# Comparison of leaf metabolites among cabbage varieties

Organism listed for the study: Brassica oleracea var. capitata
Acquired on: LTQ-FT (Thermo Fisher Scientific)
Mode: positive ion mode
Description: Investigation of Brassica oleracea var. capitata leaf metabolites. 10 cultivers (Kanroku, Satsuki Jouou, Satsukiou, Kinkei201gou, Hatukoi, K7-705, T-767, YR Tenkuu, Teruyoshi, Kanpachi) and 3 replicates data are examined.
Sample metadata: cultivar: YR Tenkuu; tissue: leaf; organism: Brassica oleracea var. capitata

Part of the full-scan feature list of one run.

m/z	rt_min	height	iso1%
339.345	40.31	2.5e4	-
449.266	40.31	1.7e4	-
223.525	40.34	1.3e4	-
341.250	40.34	1.1e4	-
376.287	40.34	9.2e3	-
382.038	40.34	7.1e3	-
609.236	40.38	1.2e4	-
612.289	40.38	1.1e4	-
235.186	40.38	7.9e3	-
224.185	40.41	1.2e4	-
551.351	40.44	3.4e4	-
266.232	40.44	3.0e4	-
1101.618	40.44	1.8e4	-
249.206	40.44	1.8e4	-
811.903	40.44	1.5e4	-
599.409	40.47	3.1e4	-
253.086	40.47	2.3e4	-
1125.608	40.47	7.2e3	-
309.997	40.49	2.0e4	-
1124.722	40.49	1.7e4	-
812.418	40.49	1.6e4	-
1101.736	40.49	1.3e4	-
810.452	40.49	1.2e4	-
324.206	40.49	7.0e3	-
649.385	40.52	3.7e4	41
446.253	40.52	3.5e4	-
382.029	40.52	2.8e4	-
867.371	40.52	2.5e4	-
794.235	40.52	2.3e4	-
460.269	40.52	2.1e4	-
299.149	40.52	1.6e4	-
532.272	40.52	1.5e4	-
846.396	40.52	1.1e4	-
376.305	40.52	8.9e3	-
415.200	40.55	3.4e4	-
432.243	40.55	3.0e4	-
415.217	40.55	1.8e4	-
437.193	40.55	1.5e4	-
792.199	40.55	1.2e4	-
532.348	40.58	1.9e4	-
790.203	40.58	1.3e4	-
432.248	40.58	1.3e4	-
792.224	40.58	8.8e3	67
223.519	40.58	8.3e3	-
339.345	40.61	3.3e4	-
376.287	40.63	9.9e3	-
239.212	40.63	7.3e3	-
284.326	40.66	2.9e4	-
308.000	40.66	2.7e4	-
810.436	40.66	1.7e4	-
338.334	40.66	1.6e4	-
1104.705	40.66	1.6e4	-
1124.754	40.66	7.8e3	-
249.206	40.69	1.6e4	-
315.093	40.69	1.6e4	-
811.401	40.74	2.4e4	-
382.029	40.74	2.4e4	-
376.021	40.74	8.3e3	-
327.271	40.77	1.6e4	-
694.452	40.77	1.0e4	-
389.112	40.80	1.7e4	-
341.250	40.80	9.9e3	-
1139.575	40.80	7.7e3	-
381.026	40.80	7.5e3	-
253.086	40.83	1.9e4	-
779.435	40.83	7.2e3	-
381.035	40.86	3.5e4	-
810.955	40.86	7.9e3	-
391.284	40.86	7.4e3	-
610.273	40.92	2.0e4	-
811.902	40.95	1.3e4	-
469.339	40.95	9.1e3	-
727.327	40.95	8.8e3	-
811.440	40.95	8.4e3	-
470.341	40.95	7.2e3	-
710.475	40.98	9.2e3	-
540.960	40.98	6.6e3	-
339.345	41.01	3.8e4	-
266.232	41.01	3.5e4	-
253.086	41.01	1.5e4	-
812.421	41.01	1.1e4	-
338.345	41.04	1.3e4	-
631.398	41.04	6.1e3	-
308.000	41.07	1.9e4	-
309.997	41.07	1.8e4	-
327.271	41.07	1.7e4	-
611.263	41.07	6.4e3	-
541.281	41.10	3.6e4	-
383.367	41.10	1.8e4	-
541.615	41.10	1.4e4	-
540.928	41.10	1.4e4	-
617.513	41.10	9.3e3	-
469.347	41.10	8.9e3	-
1119.766	41.10	8.7e3	-
633.376	41.13	1.4e4	-
1218.778	41.15	1.0e4	-
343.266	41.15	9.8e3	-
1119.650	41.18	1.6e4	-
779.526	41.18	1.3e4	-
605.381	41.18	9.9e3	-
339.337	41.18	6.4e3	-
382.029	41.21	2.8e4	-
223.523	41.21	1.3e4	-
1125.724	41.21	6.6e3	-
253.086	41.24	2.1e4	-
377.032	41.24	1.9e4	-
1101.765	41.24	9.2e3	-
381.035	41.27	3.7e4	-
358.368	41.27	2.5e4	-
454.279	41.27	1.6e4	-
1104.705	41.27	1.3e4	-
811.878	41.27	9.6e3	-
1125.608	41.27	8.4e3	-
540.622	41.27	6.5e3	-
559.341	41.29	9.7e3	-
454.287	41.32	1.8e4	-
726.376	41.32	1.2e4	-
551.351	41.35	3.2e4	-
378.018	41.35	9.5e3	-
376.021	41.35	8.2e3	-
308.000	41.38	2.7e4	-
253.086	41.38	2.0e4	-
778.499	41.38	1.9e4	57
810.343	41.38	7.0e3	-
382.029	41.41	2.1e4	-
610.273	41.41	1.8e4	-
610.305	41.41	1.1e4	-
1124.752	41.41	8.7e3	-
540.604	41.46	1.6e4	-
249.205	41.46	1.6e4	-
338.334	41.49	2.3e4	-
383.367	41.49	1.8e4	-
780.544	41.49	1.6e4	-
1139.572	41.52	1.0e4	-
382.029	41.55	3.1e4	-
376.287	41.55	1.3e4	-
377.048	41.55	7.6e3	-
778.523	41.61	2.1e4	-
1495.797	41.61	1.8e4	-
345.282	41.61	1.2e4	-
378.018	41.63	1.1e4	-
537.149	41.63	8.2e3	-
376.021	41.63	6.6e3	-
266.232	41.66	3.4e4	-
308.000	41.66	2.2e4	-
309.997	41.66	2.2e4	-
812.420	41.66	1.1e4	-
696.467	41.66	9.6e3	-
556.172	41.66	8.5e3	-
249.206	41.72	1.9e4	-
1125.604	41.72	7.9e3	-
381.028	41.72	6.9e3	-
540.622	41.75	1.3e4	-
779.525	41.75	1.0e4	-
610.210	41.75	7.9e3	-
811.876	41.75	7.1e3	-
308.000	41.78	2.6e4	-
253.086	41.78	1.4e4	-
379.018	41.81	6.0e3	-
610.274	41.83	2.1e4	-
603.365	41.83	1.4e4	-
605.380	41.83	9.7e3	-
381.035	41.86	3.5e4	-
779.435	41.86	1.2e4	-
537.150	41.86	8.5e3	-
780.544	41.89	1.4e4	-
338.345	41.89	1.4e4	-
540.938	41.91	1.4e4	-
236.171	41.91	6.6e3	-
779.565	41.91	6.1e3	-
694.452	41.94	1.5e4	-
469.362	41.94	6.6e3	-
389.112	41.97	1.5e4	-
1118.763	41.97	9.9e3	-
253.086	42.00	1.7e4	-
480.157	42.00	1.6e4	-
811.877	42.00	9.6e3	-
266.232	42.03	3.4e4	-
463.130	42.06	2.4e4	-
583.414	42.06	1.8e4	-
778.523	42.06	1.4e4	-
1125.608	42.09	7.7e3	-
540.604	42.12	2.2e4	-
540.928	42.12	1.1e4	-
308.000	42.15	2.6e4	-
383.367	42.15	2.0e4	-
738.508	42.15	1.1e4	-
382.029	42.20	3.1e4	-
540.593	42.20	1.5e4	-
537.148	42.20	1.1e4	-
309.997	42.23	1.8e4	-
640.285	42.23	1.0e4	-
308.000	42.26	2.8e4	-
449.266	42.26	2.4e4	-
818.914	42.26	2.2e4	-
1124.722	42.26	1.9e4	-
718.582	42.26	7.3e3	-
341.250	42.29	1.0e4	-
522.355	42.29	9.9e3	-
545.944	42.32	1.3e4	-
810.455	42.32	9.6e3	75
224.185	42.32	8.9e3	-
309.997	42.35	1.9e4	-
857.518	42.35	8.0e3	-
235.035	42.38	1.6e4	-
612.289	42.38	1.2e4	-
811.902	42.38	1.1e4	-
540.956	42.38	7.6e3	-
495.113	42.41	1.4e4	-
235.165	42.41	8.8e3	-
376.287	42.41	8.4e3	-
710.474	42.44	6.5e3	-
376.021	42.47	1.0e4	-
540.622	42.47	8.8e3	-
812.416	42.50	1.1e4	-
469.339	42.53	5.4e3	-
327.271	42.56	2.0e4	-
198.185	42.56	9.2e3	-
339.345	42.59	2.5e4	-
541.281	42.62	3.4e4	-
778.523	42.62	1.3e4	63
694.451	42.62	1.2e4	-
382.029	42.65	2.8e4	-
1124.722	42.65	1.3e4	-
738.507	42.65	1.2e4	-
610.212	42.65	6.3e3	-
381.035	42.68	3.9e4	-
551.351	42.68	3.6e4	-
308.000	42.68	2.7e4	-
309.997	42.68	2.2e4	-
810.454	42.68	1.2e4	-
556.172	42.68	8.7e3	-
726.390	42.68	8.6e3	-
613.482	42.68	8.5e3	-
693.449	42.71	2.9e4	-
378.018	42.71	9.8e3	-
381.026	42.71	8.4e3	-
1140.581	42.77	7.1e3	-
811.443	42.80	7.0e3	-
307.997	42.80	4.5e3	-
311.994	42.83	8.4e3	-
235.185	42.83	8.0e3	-
727.380	42.83	5.1e3	-
541.281	42.90	3.7e4	-
383.367	42.90	2.1e4	-
541.615	42.90	1.8e4	-
811.878	42.90	9.4e3	-
345.282	42.93	1.5e4	-
1101.736	42.93	1.1e4	-
609.315	42.93	7.6e3	-
702.211	42.93	6.8e3	-
266.232	42.96	3.0e4	-
522.335	42.96	1.1e4	-
810.954	43.02	8.2e3	-
381.035	43.06	3.3e4	-
309.997	43.06	2.3e4	-
376.021	43.06	9.8e3	-
1125.760	43.06	5.4e3	-
480.157	43.09	1.7e4	-
1101.767	43.09	7.2e3	-
339.345	43.12	2.2e4	-
780.544	43.16	7.5e3	-
309.997	43.19	2.0e4	-
641.270	43.19	1.5e4	-
1119.767	43.19	8.9e3	-
249.206	43.22	1.6e4	-
540.956	43.22	8.7e3	-
266.232	43.25	2.8e4	-
377.047	43.25	1.3e4	-
379.043	43.25	1.2e4	-
738.506	43.25	1.1e4	-
812.417	43.28	1.2e4	-
726.377	43.28	1.1e4	-
224.186	43.28	9.2e3	-
857.517	43.35	1.1e4	-
343.266	43.35	7.5e3	-
308.000	43.38	2.5e4	-
327.271	43.38	2.2e4	-
464.130	43.41	9.2e3	-
695.465	43.44	2.0e4	-
591.498	43.44	1.0e4	-
727.350	43.44	9.2e3	-
376.021	43.44	7.1e3	-
235.165	43.44	6.6e3	-
629.194	43.48	1.3e4	-
266.232	43.51	3.0e4	-
739.455	43.51	6.7e3	-
382.029	43.54	2.5e4	-
540.623	43.54	8.2e3	-
621.271	43.58	2.5e4	44
810.339	43.58	5.3e3	-
811.441	43.64	9.6e3	-
609.237	43.64	8.6e3	-
463.130	43.74	2.9e4	-
311.994	43.74	8.9e3	-
612.289	43.77	1.2e4	-
376.022	43.77	1.1e4	-
253.086	43.77	1.1e4	-
855.501	43.77	1.0e4	-
1139.571	43.77	1.0e4	-
1124.722	43.80	2.0e4	-
655.397	43.80	1.2e4	-
1118.763	43.80	9.7e3	-
811.877	43.84	6.9e3	-
1139.696	43.84	6.7e3	-
610.211	43.84	5.9e3	-
540.604	43.87	1.1e4	-
378.048	43.87	7.0e3	-
382.029	43.90	2.8e4	-
266.232	43.90	2.8e4	-
383.367	43.90	1.5e4	-
810.454	43.90	1.1e4	-
376.022	43.93	1.6e4	-
663.453	43.93	1.0e4	-
702.213	43.93	1.0e4	-
819.415	43.97	8.4e3	-
469.339	43.97	5.7e3	-
463.130	44.00	2.6e4	-
309.997	44.00	2.2e4	-
591.498	44.00	1.0e4	-
710.475	44.00	1.0e4	-
857.519	44.00	8.4e3	-
341.250	44.00	8.3e3	-
1123.535	44.00	5.5e3	-
327.271	44.03	2.0e4	-
249.206	44.03	1.2e4	-
308.000	44.06	2.8e4	-
391.284	44.06	1.1e4	-
235.185	44.06	9.1e3	-
932.631	44.10	1.8e4	-
237.187	44.10	8.3e3	-
464.130	44.10	7.4e3	-
810.956	44.10	6.8e3	-
381.035	44.13	4.0e4	-
811.903	44.13	1.4e4	-
378.018	44.16	9.5e3	-
1118.764	44.19	1.1e4	-
249.206	44.23	1.5e4	-
381.035	44.26	3.6e4	-
733.465	44.26	1.2e4	-
561.818	44.26	1.2e4	-
470.357	44.29	2.1e4	-
726.345	44.29	1.9e4	-
540.604	44.29	1.1e4	-
389.112	44.29	1.1e4	-
377.047	44.29	1.1e4	-
603.365	44.32	1.5e4	-
857.519	44.32	1.2e4	-
933.635	44.36	1.1e4	-
1218.774	44.36	1.1e4	-
782.570	44.36	9.4e3	-
266.232	44.39	3.1e4	-
640.286	44.39	1.0e4	-
540.958	44.39	5.8e3	-
480.157	44.45	2.0e4	-
309.997	44.49	2.3e4	-
1139.696	44.49	8.8e3	-
719.550	44.52	1.3e4	-
758.495	44.52	8.4e3	-
308.000	44.55	2.7e4	-
382.029	44.55	2.4e4	-
235.173	44.55	1.1e4	-
378.018	44.55	8.8e3	-
223.510	44.59	1.3e4	-
810.454	44.59	9.4e3	-
266.232	44.62	2.9e4	-
235.165	44.62	1.3e4	-
1104.705	44.62	1.1e4	-
1102.770	44.62	5.4e3	-
383.367	44.65	1.7e4	-
610.274	44.65	1.6e4	-
327.271	44.68	2.0e4	-
613.471	44.68	1.0e4	-
718.546	44.71	2.6e4	-
938.592	44.71	2.0e4	-
1101.616	44.71	1.4e4	-
1125.725	44.71	1.2e4	-
1101.770	44.74	1.0e4	-
1140.576	44.74	7.4e3	-
338.341	44.77	1.1e4	-
376.021	44.77	1.1e4	-
811.440	44.77	7.5e3	-
775.536	44.80	3.9e4	51
696.468	44.80	9.4e3	-
960.573	44.80	9.3e3	-
855.503	44.80	6.2e3	-
591.498	44.84	7.4e3	-
937.589	44.87	2.9e4	-
266.232	44.87	2.5e4	-
954.557	44.87	1.9e4	61
540.622	44.87	9.1e3	-
609.314	44.87	6.5e3	-
811.878	44.87	5.4e3	-
327.271	44.90	2.4e4	-
959.571	44.90	1.8e4	-
1123.716	44.93	3.3e4	-
647.392	44.93	2.1e4	-
664.418	44.93	1.6e4	-
480.143	44.93	5.3e3	-
655.397	44.96	8.7e3	-
